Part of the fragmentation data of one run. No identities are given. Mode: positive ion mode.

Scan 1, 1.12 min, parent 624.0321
Weak (<5%): 270.9140,292.9246,331.9450,337.1065,351.9531,455.9821,478.9776. Medium (5-25%): 269.9379,393.9671,475.9904,477.9898,540.0027,558.0209. Very strong (>60%): 622.0286.

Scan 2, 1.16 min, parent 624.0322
Weak (<5%): 125.9943,289.9481,329.9553,333.9483,351.9581. Medium (5-25%): 291.9368,393.9767,413.9707,415.9693,455.9884,477.9928,540.0026,558.0137. Very strong (>60%): 622.0278.

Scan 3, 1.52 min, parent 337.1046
Weak (<5%): 256.9630. Medium (5-25%): 134.9534,178.9462. Very strong (>60%): 337.1057.

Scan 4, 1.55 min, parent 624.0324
Weak (<5%): 164.9584,287.9456,311.9447,349.9681,351.9579,475.9979. Medium (5-25%): 393.9718,413.9781,455.9940,477.9866,540.0057,558.0215,624.0373. Very strong (>60%): 622.0281.

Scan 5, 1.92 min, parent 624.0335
Weak (<5%): 250.9126,309.9455,331.9527,413.9742. Medium (5-25%): 289.9413,393.9704,415.9767,455.9865,475.9940,477.9836,540.0027,558.0186,624.0312. Very strong (>60%): 622.0277.

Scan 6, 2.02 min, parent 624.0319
Weak (<5%): 212.9162,290.9339,373.9601,394.9717. Medium (5-25%): 269.9370,331.9515,393.9678,413.9786,455.9871,475.9966,477.9929,540.0059,558.0165. Very strong (>60%): 622.0284.

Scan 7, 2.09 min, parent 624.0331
Weak (<5%): 371.9731,455.9886. Medium (5-25%): 289.9442,331.9565,353.9653,373.9753,393.9703,413.9695,476.0008,477.9911,540.0013,558.0151,624.0321. Very strong (>60%): 622.0273.

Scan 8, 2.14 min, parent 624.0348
Weak (<5%): 291.9405,331.9603. Medium (5-25%): 245.9374,246.9800,292.9225,351.9588,393.9643,455.9843,475.9906,477.9890,540.0011,541.0013,558.0090. Very strong (>60%): 622.0286.

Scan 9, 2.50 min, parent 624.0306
Weak (<5%): 292.9228,329.9528,413.9760. Medium (5-25%): 331.9538,393.9709,395.9703,415.9745,455.9835,475.9945,477.9902,540.0030,558.0114,624.0297. Very strong (>60%): 622.0286.

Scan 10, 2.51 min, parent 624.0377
Weak (<5%): 248.9161,248.9757,309.9575,331.9514,351.9526,475.9884,558.0192. Medium (5-25%): 125.9921,393.9689,415.9746,477.9949,540.0042,624.0317. Very strong (>60%): 622.0292.

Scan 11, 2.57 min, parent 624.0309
Weak (<5%): 288.9315,290.9322,329.9544,331.9542,415.9728,457.9714,475.9873. Medium (5-25%): 351.9609,393.9762,413.9758,477.9845,540.0082,624.0312. Very strong (>60%): 622.0270.

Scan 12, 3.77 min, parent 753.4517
Medium (5-25%): 215.1049,341.2070,342.2147,357.2034,360.2209,361.2298,383.1914,400.2159,418.2269,419.2415,437.1918,438.1978. Very strong (>60%): 359.2192,417.2217.

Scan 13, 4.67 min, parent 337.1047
Medium (5-25%): 337.2299. Very strong (>60%): 337.1053.

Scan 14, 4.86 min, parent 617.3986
Medium (5-25%): 103.9853,145.0251,167.1073,207.0963,217.0800,229.0736,246.1586,287.1610,313.1705,332.1855,334.2068. Strong (25-60%): 309.2025,333.2031. Very strong (>60%): 331.1854.

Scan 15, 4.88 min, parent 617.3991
Medium (5-25%): 103.9833,145.0234,188.0748,207.0991,217.0791,229.0813,246.1582,309.2018,310.2078,313.1714,332.1886,334.2073. Strong (25-60%): 333.2026. Very strong (>60%): 331.1856.

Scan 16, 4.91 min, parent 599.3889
Weak (<5%): 150.0930,168.1086,209.1070. Medium (5-25%): 149.0920,208.1017,291.1905,311.2099,314.1813,333.2060. Strong (25-60%): 207.0979,313.1743. Very strong (>60%): 309.2030,310.2071.

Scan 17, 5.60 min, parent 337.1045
Medium (5-25%): 207.1292,238.1163,277.2109,335.2204. Strong (25-60%): 206.1270. Very strong (>60%): 337.1049.

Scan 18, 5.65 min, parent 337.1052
Medium (5-25%): 109.0991,135.0769,206.1646,207.1309,219.1347,248.1339,303.2495,335.1796,335.2229. Strong (25-60%): 206.1286,247.1312. Very strong (>60%): 337.1049.

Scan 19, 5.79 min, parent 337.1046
Medium (5-25%): 206.1258,208.1069,209.1028,247.1302,294.2397,303.2337,335.2223. Strong (25-60%): 207.0986. Very strong (>60%): 337.1054.

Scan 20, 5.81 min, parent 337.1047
Weak (<5%): 247.1300. Medium (5-25%): 206.1287,207.0987. Very strong (>60%): 337.1046.

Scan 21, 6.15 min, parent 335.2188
Medium (5-25%): 107.0873. Strong (25-60%): 177.1272,194.1261,207.0993,251.0718,296.2592,301.2186,319.2215. Very strong (>60%): 149.0941.

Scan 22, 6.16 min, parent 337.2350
Medium (5-25%): 121.0640,145.1037,167.1030,177.1226,194.1293,223.1325,263.1578,296.2600,319.2224. Very strong (>60%): 149.0948,337.2335.

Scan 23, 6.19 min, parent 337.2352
Medium (5-25%): 167.1044,187.1422,194.1298,209.1136,223.1330,249.1424,263.1623,279.2372,296.2610,319.2204,320.2296. Strong (25-60%): 235.1301. Very strong (>60%): 149.0929,337.2351.

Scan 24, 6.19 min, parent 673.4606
Medium (5-25%): 121.0237,145.0215,149.0931,192.0724,245.1151,257.1100,337.1051,338.2385,341.2057,361.2305. Strong (25-60%): 337.2349,360.2209. Very strong (>60%): 191.0680,359.2161.

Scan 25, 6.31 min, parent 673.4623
Weak (<5%): 190.0936,273.1460. Medium (5-25%): 151.0379,177.1247,191.0678,195.1317,217.0816,319.2233,338.2379,341.2052,360.2213,361.2327. Very strong (>60%): 337.2348,359.2167.

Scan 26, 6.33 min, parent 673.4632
Medium (5-25%): 145.0227,151.0363,166.0934,177.1243,203.0652,217.0806,231.0979,255.1714,338.2381,341.2062,360.2209,361.2308. Very strong (>60%): 337.2353,359.2186.

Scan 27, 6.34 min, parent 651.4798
Weak (<5%): 195.1366,319.2239,337.1048,339.2401. Medium (5-25%): 177.1253,338.2392. Very strong (>60%): 337.2364.

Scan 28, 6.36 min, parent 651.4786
Weak (<5%): 178.1279,195.0969,195.1354,207.0978,319.2232,339.2408. Medium (5-25%): 177.1243,337.1041,338.2382. Very strong (>60%): 337.2360.

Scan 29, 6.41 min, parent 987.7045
Weak (<5%): 218.0825,247.0865,353.1996,361.2212,675.4695. Medium (5-25%): 217.0805,230.0849,342.2090,360.2197. Strong (25-60%): 229.0816,341.2055,673.4611,674.4628. Very strong (>60%): 359.2165.

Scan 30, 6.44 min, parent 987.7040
Weak (<5%): 218.0853,353.1958,354.2020,669.4489,675.4711. Medium (5-25%): 217.0804,230.0824,342.2095,360.2206,674.4648. Strong (25-60%): 229.0818,341.2068,673.4611. Very strong (>60%): 359.2166.

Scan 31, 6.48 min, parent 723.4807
Weak (<5%): 382.2367. Medium (5-25%): 119.0876,285.2250,307.2052,368.2277,370.2449,428.2494,430.2624. Strong (25-60%): 320.2304,369.2392,427.2444,429.2602. Very strong (>60%): 319.2249,367.2256.

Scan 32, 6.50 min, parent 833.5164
Weak (<5%): 307.2048,431.2696. Medium (5-25%): 309.2168,368.2271,370.2433,427.2455,428.2488,430.2649. Strong (25-60%): 367.2249. Very strong (>60%): 369.2403,429.2617.

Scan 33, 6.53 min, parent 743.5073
Weak (<5%): 207.0970,337.2329,338.2399,339.1097,367.2261. Medium (5-25%): 309.2194,338.1062,370.2437,430.2647,431.2668. Very strong (>60%): 337.1042,369.2409,429.2620.

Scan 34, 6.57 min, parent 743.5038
Weak (<5%): 310.2233,337.2360,427.2484. Medium (5-25%): 309.2232,338.1084,341.2021,367.2213,370.2434,371.2458,430.2641,431.2610. Very strong (>60%): 337.1043,369.2402,429.2605.

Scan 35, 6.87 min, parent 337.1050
Medium (5-25%): 207.0975. Very strong (>60%): 337.1046.

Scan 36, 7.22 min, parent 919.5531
Weak (<5%): 161.1308,269.2266,292.2110,413.2537. Medium (5-25%): 291.2091,352.2329,411.2502,412.2567,473.2770. Strong (25-60%): 351.2303,472.2735. Very strong (>60%): 471.2717.

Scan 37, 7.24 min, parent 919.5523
Weak (<5%): 161.1301,227.1773,269.2278,270.2316,309.2148. Medium (5-25%): 292.2103,352.2322,412.2554,473.2755. Strong (25-60%): 291.2097,411.2499,472.2738. Very strong (>60%): 351.2299,471.2712.

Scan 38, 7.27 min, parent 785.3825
Weak (<5%): 340.1112. Medium (5-25%): 291.2131,339.1148,411.2534,471.2775,472.2737. Strong (25-60%): 338.1071. Very strong (>60%): 337.1040.

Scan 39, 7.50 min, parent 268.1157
Weak (<5%): 95.0876,103.0769. Medium (5-25%): 143.0840,172.0959,186.1133,193.1949,211.2054,230.2211,247.2263,248.2296. Very strong (>60%): 229.2161.

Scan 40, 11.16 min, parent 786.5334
Weak (<5%): 125.0781. Medium (5-25%): 495.2648,496.2707,551.3229,608.3841,663.4528,664.4672,786.5248. Strong (25-60%): 123.0931. Very strong (>60%): 124.0874.

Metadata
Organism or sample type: Cyanobacteria
Instrument: maXis
Data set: Cyanobacteria Plate 32 33 34
Accession: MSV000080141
